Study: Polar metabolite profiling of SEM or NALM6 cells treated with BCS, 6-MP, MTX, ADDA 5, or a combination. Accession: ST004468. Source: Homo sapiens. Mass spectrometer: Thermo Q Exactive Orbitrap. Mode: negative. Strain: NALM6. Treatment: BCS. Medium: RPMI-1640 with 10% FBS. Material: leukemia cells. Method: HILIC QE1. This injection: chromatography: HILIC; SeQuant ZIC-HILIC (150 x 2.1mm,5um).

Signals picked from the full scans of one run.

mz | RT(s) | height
277.057 | 405 | 1.6e6
338.078 | 405 | 1.6e6
353.054 | 405 | 1.6e6
245.972 | 405 | 1.5e6
247.046 | 405 | 1.4e6
105.008 | 405 | 1.3e6
362.042 | 405 | 1.3e6
103.000 | 405 | 1.3e6
276.988 | 405 | 1.3e6
459.046 | 405 | 1.3e6
135.020 | 405 | 1.2e6
130.023 | 405 | 1.1e6
426.938 | 405 | 1.1e6
135.072 | 405 | 1.1e6
277.038 | 405 | 1.1e6
418.996 | 405 | 1.0e6
260.993 | 405 | 9.9e5
246.062 | 405 | 9.3e5
381.049 | 405 | 8.8e5
102.020 | 405 | 8.7e5
290.057 | 405 | 8.1e5
302.053 | 405 | 7.7e5
135.015 | 405 | 7.7e5
245.031 | 405 | 7.7e5
465.070 | 405 | 7.6e5
371.030 | 405 | 7.6e5
380.987 | 405 | 7.1e5
353.019 | 405 | 7.1e5
291.072 | 405 | 7.0e5
318.083 | 405 | 6.9e5
170.994 | 405 | 6.6e5
163.013 | 405 | 6.1e5
303.036 | 405 | 6.0e5
325.024 | 405 | 5.9e5
298.003 | 405 | 5.7e5
362.994 | 405 | 5.2e5
291.009 | 405 | 5.2e5
350.054 | 405 | 5.1e5
377.993 | 405 | 5.0e5
305.052 | 405 | 5.0e5
